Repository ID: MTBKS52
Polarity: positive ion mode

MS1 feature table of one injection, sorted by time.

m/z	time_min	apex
743.206	5.12	2.3e1
114.975	5.12	8.4e0
149.958	5.12	6.1e0
788.209	5.13	1.6e1
802.222	5.13	1.3e1
785.212	5.13	4.1e0
145.933	5.14	1.1e1
774.214	5.14	6.1e0
141.005	5.15	4.1e0
391.198	5.15	3.0e0
147.045	5.15	3.0e0
100.510	5.16	9.8e0
154.997	5.17	2.1e1
171.994	5.17	1.2e1
111.521	5.17	7.1e0
111.520	5.18	7.1e0
201.018	5.18	6.7e0
477.291	5.18	8.1e0
282.224	5.19	3.0e0
239.079	5.19	2.0e0
143.956	5.20	1.0e1
158.006	5.21	1.8e1
130.011	5.21	1.1e1
105.034	5.22	1.6e1
139.025	5.22	6.1e0
263.979	5.23	1.7e1
187.959	5.23	5.1e0
243.901	5.23	3.0e0
110.018	5.24	1.5e1
115.966	5.25	1.9e1
177.054	5.25	4.1e0
101.508	5.25	3.0e0
112.963	5.26	1.1e1
220.169	5.26	3.4e0
110.021	5.28	1.6e1
629.114	5.28	9.1e0
1042.190	5.29	1.4e1
100.506	5.29	5.1e0
757.202	5.29	2.8e1
590.085	5.29	1.8e1
631.112	5.29	9.5e0
102.016	5.29	8.1e0
102.092	5.29	6.1e0
759.240	5.29	4.1e0
956.243	5.30	2.0e1
522.246	5.30	1.5e1
587.099	5.30	5.1e0
236.941	5.30	5.1e0
214.183	5.32	2.7e1
547.064	5.32	9.1e0
846.211	5.33	2.7e1
416.266	5.33	6.1e0
114.974	5.34	1.2e1
111.984	5.34	2.1e1
156.967	5.34	8.1e0
143.958	5.34	7.1e0
115.969	5.36	1.6e1
799.204	5.36	3.0e0
169.984	5.37	1.6e1
110.022	5.37	1.5e1
159.963	5.38	1.1e1
126.955	5.39	7.1e0
111.986	5.40	2.1e1
520.244	5.40	1.1e1
112.956	5.40	1.0e1
138.998	5.40	3.0e0
110.975	5.40	2.0e0
100.013	5.41	6.0e0
112.960	5.42	9.1e0
102.093	5.43	7.1e0
100.008	5.43	3.0e0
845.194	5.45	3.0e0
245.867	5.45	2.0e0
171.145	5.46	3.0e0
114.970	5.47	1.2e1
139.989	5.47	1.1e1
112.018	5.48	3.1e1
171.996	5.48	1.4e1
100.509	5.48	1.2e1
102.088	5.48	5.4e0
145.936	5.49	1.1e1
159.966	5.51	1.2e1
241.892	5.51	9.1e0
111.983	5.52	2.0e1
754.253	5.53	2.7e1
110.018	5.53	1.7e1
102.090	5.53	5.1e0
177.058	5.54	7.1e0
802.243	5.56	2.0e1
125.989	5.56	2.0e0
117.965	5.56	5.1e0
129.953	5.56	3.0e0
111.519	5.57	1.2e1
391.283	5.57	4.1e0
169.981	5.58	1.9e1
147.970	5.58	4.1e0
127.973	5.59	6.5e0
258.892	5.60	9.1e0
145.929	5.61	1.0e1
113.014	5.61	7.1e0
125.965	5.61	2.7e0
659.207	5.62	3.0e1
159.966	5.63	1.4e1
719.220	5.64	2.9e1
129.951	5.64	5.1e0
115.973	5.65	1.1e1
112.519	5.65	4.4e0
156.984	5.66	8.1e0
171.990	5.67	1.1e1
567.182	5.68	2.5e1
165.988	5.68	5.1e0
567.174	5.69	3.4e1
721.192	5.69	3.0e0
116.977	5.69	3.0e0
126.951	5.69	2.0e0
112.015	5.70	2.1e1
111.521	5.70	1.0e1
112.964	5.70	8.3e0
102.088	5.70	6.1e0
171.996	5.72	1.1e1
241.886	5.72	1.1e1
112.524	5.72	5.1e0
325.135	5.72	3.0e0
184.984	5.73	8.1e0
110.019	5.74	2.1e1
115.970	5.75	1.2e1
129.948	5.76	6.1e0
437.194	5.77	4.1e0
213.897	5.77	3.0e0
145.928	5.78	1.2e1
201.018	5.78	6.1e0
102.510	5.78	5.1e0
391.283	5.78	4.1e0
579.133	5.79	3.1e1
111.985	5.79	2.0e1
580.129	5.79	1.3e1
182.985	5.80	1.5e1
124.954	5.83	5.1e0
493.132	5.84	3.0e0
165.027	5.84	1.2e1
1219.828	5.84	2.0e0
139.988	5.86	1.1e1
117.965	5.86	5.2e0
882.059	5.86	2.0e0
472.235	5.86	2.0e0
115.963	5.87	1.2e1
188.981	5.87	3.0e0
121.030	5.88	1.4e1
139.041	5.89	2.2e1
142.965	5.89	6.1e0
169.986	5.89	1.4e1
233.988	5.89	1.3e1
130.008	5.90	1.4e1
171.142	5.90	5.1e0
114.971	5.91	1.4e1
1053.496	5.91	2.0e0
145.928	5.92	7.1e0
137.995	5.93	4.1e0
686.169	5.93	2.0e0
144.988	5.95	6.1e0
147.979	5.95	5.1e0
102.016	5.95	6.5e0
110.523	5.95	5.1e0
143.036	5.97	4.1e0
111.986	5.98	2.6e1
112.965	5.99	1.6e1
159.971	5.99	1.4e1
149.954	5.99	7.6e0
241.890	6.00	1.1e1
117.959	6.00	6.1e0
124.962	6.00	4.1e0
102.088	6.01	7.1e0
100.506	6.03	1.4e1
208.940	6.03	6.1e0
131.972	6.03	6.1e0
102.012	6.04	6.1e0
137.966	6.04	4.1e0
114.976	6.05	1.2e1
701.188	6.06	7.1e0
127.965	6.07	4.1e0
111.990	6.08	2.3e1
660.206	6.08	1.1e1
142.967	6.08	8.2e0
382.047	6.08	4.1e0
331.080	6.09	9.1e0
137.984	6.09	7.8e0
275.885	6.09	6.1e0
169.981	6.10	2.1e1
143.965	6.10	1.1e1
807.348	6.10	2.0e0
154.994	6.11	1.7e1
184.989	6.11	1.0e1
159.961	6.12	1.5e1
130.006	6.13	1.1e1
147.964	6.13	6.7e0
140.962	6.13	4.1e0
130.013	6.16	1.1e1
110.955	6.16	2.0e0
112.960	6.17	1.6e1
262.858	6.17	2.0e0
110.020	6.18	2.0e1
145.933	6.18	1.7e1
165.985	6.19	7.1e0
143.038	6.19	4.5e0
156.968	6.21	1.4e1
202.957	6.21	4.1e0
137.999	6.21	3.0e0
1048.119	6.21	2.0e0
837.660	6.21	2.0e0
112.018	6.22	2.9e1
139.993	6.22	1.2e1
331.095	6.22	5.1e0
478.162	6.22	3.0e0
1459.321	6.22	2.0e0
217.859	6.22	2.0e0
102.132	6.22	2.0e0
849.346	6.23	2.0e0
142.960	6.25	4.1e0
271.194	6.25	3.0e0
130.011	6.29	1.0e1
149.956	6.29	8.3e0
158.004	6.31	2.0e1
114.977	6.31	1.5e1
159.968	6.31	1.2e1
301.259	6.31	1.1e1
643.355	6.32	4.1e0
185.990	6.32	4.1e0
481.319	6.33	2.0e1
139.989	6.33	1.2e1
185.997	6.33	3.0e0
457.126	6.33	9.1e0
283.255	6.33	6.0e0
111.522	6.34	9.1e0
171.155	6.35	4.1e0
171.998	6.36	1.8e1
158.008	6.37	1.5e1
625.125	6.37	2.0e0
797.288	6.38	1.5e1
115.968	6.40	1.6e1
102.012	6.40	6.1e0
129.958	6.40	4.1e0
149.025	6.40	3.0e0
103.509	6.40	3.0e0
281.229	6.41	1.2e1
139.984	6.41	1.1e1
111.518	6.41	7.4e0
299.241	6.41	6.1e0
193.932	6.41	2.0e0
158.004	6.42	1.9e1
139.990	6.42	1.1e1
113.014	6.42	6.1e0
110.018	6.43	2.1e1
949.105	6.43	3.0e0
111.985	6.44	2.1e1
114.975	6.44	9.1e0
144.992	6.44	4.1e0
114.015	6.44	2.0e0
257.904	6.45	3.0e0
139.028	6.45	3.0e0
419.109	6.47	2.0e1
100.510	6.47	1.9e1
145.933	6.47	1.2e1
115.966	6.49	1.9e1
114.970	6.51	1.4e1
111.522	6.51	1.1e1
100.011	6.51	5.1e0
110.023	6.52	1.8e1
159.968	6.52	1.6e1
147.965	6.52	5.8e0
165.985	6.52	5.1e0
112.528	6.52	3.0e0
111.983	6.54	2.3e1
130.010	6.54	7.1e0
102.509	6.55	3.0e0
371.311	6.55	2.0e0
184.979	6.56	7.1e0
115.970	6.57	1.9e1
169.979	6.59	1.7e1
114.974	6.60	1.4e1
315.237	6.60	7.5e0
568.328	6.60	3.1e0
113.010	6.60	6.1e0
151.953	6.60	3.6e0
139.989	6.62	1.1e1
143.967	6.62	1.0e1
131.970	6.63	7.1e0
109.024	6.63	4.1e0
236.942	6.64	7.1e0
201.007	6.65	9.1e0
165.985	6.65	9.1e0
158.003	6.66	1.8e1
113.017	6.66	5.1e0
139.026	6.66	3.0e0
111.522	6.68	9.8e0
102.011	6.70	6.1e0
258.889	6.71	1.0e1
101.007	6.71	5.1e0
110.020	6.71	2.6e1
110.522	6.71	4.1e0
169.986	6.73	1.6e1
147.966	6.73	6.1e0
165.981	6.74	7.1e0
130.012	6.75	1.0e1
260.900	6.75	3.0e0
159.968	6.77	1.4e1
112.958	6.77	1.5e1
285.180	6.78	8.1e0
169.977	6.80	1.7e1
149.958	6.80	7.6e0
241.885	6.81	1.0e1
140.995	6.84	7.8e0
102.092	6.85	7.1e0
159.965	6.86	1.7e1
131.965	6.86	7.1e0
139.023	6.86	5.1e0
195.912	6.86	3.0e0
236.946	6.87	6.1e0
112.513	6.87	4.1e0
154.991	6.88	1.8e1
113.021	6.88	6.1e0
243.896	6.88	3.0e0
100.509	6.88	1.8e1
124.967	6.88	6.3e0
137.968	6.89	6.1e0
112.018	6.90	3.4e1
110.018	6.90	2.7e1
145.927	6.92	1.3e1
111.520	6.92	1.2e1
112.520	6.92	6.1e0
138.002	6.92	2.0e0
159.968	6.93	1.6e1
110.022	6.93	1.9e1
241.890	6.93	1.7e1
114.974	6.93	1.4e1
126.958	6.96	1.1e1
201.018	6.96	7.1e0
113.012	6.96	5.1e0
391.295	6.99	6.1e0
285.169	6.99	7.1e0
111.986	7.00	3.2e1
112.522	7.01	9.1e0
169.980	7.02	2.3e1
100.022	7.03	3.0e0
142.963	7.04	9.1e0
129.953	7.04	4.1e0
274.882	7.04	4.1e0
102.503	7.04	3.0e0
127.965	7.05	6.1e0
125.965	7.05	3.8e0
241.885	7.06	1.3e1
153.013	7.06	5.4e0
111.525	7.07	1.1e1
333.091	7.08	9.1e0
112.016	7.09	3.0e1
112.966	7.09	1.2e1
117.938	7.09	8.1e0
110.519	7.09	5.1e0
498.137	7.10	3.0e0
282.915	7.10	3.0e0
112.518	7.11	7.1e0
235.179	7.12	8.7e0
383.152	7.13	3.0e1
139.988	7.13	1.7e1
101.065	7.13	3.0e0
112.961	7.14	1.3e1
100.506	7.14	1.3e1
156.973	7.14	1.2e1
201.009	7.14	9.1e0
308.089	7.14	9.1e0
149.952	7.14	8.1e0
107.086	7.14	4.1e0
711.382	7.15	2.1e1
114.968	7.15	8.9e0
374.293	7.15	7.1e0
365.127	7.15	1.9e1
145.967	7.15	2.0e0
149.132	7.16	1.9e1
159.967	7.16	1.8e1
117.958	7.16	7.3e0
100.015	7.16	3.0e0
239.908	7.17	3.0e0
171.995	7.18	1.9e1
111.522	7.18	1.1e1
112.520	7.18	7.1e0
140.996	7.21	7.1e0
171.154	7.21	4.1e0
130.007	7.22	7.1e0
114.970	7.23	1.5e1
261.897	7.23	3.0e0
153.950	7.23	3.0e0
234.020	7.23	3.0e0
111.985	7.24	3.3e1
319.986	7.24	6.1e0
111.518	7.25	1.2e1
102.021	7.25	1.1e1
149.955	7.25	8.1e0
138.994	7.25	5.1e0
528.148	7.26	1.0e1
100.511	7.27	1.9e1
529.168	7.30	6.1e0
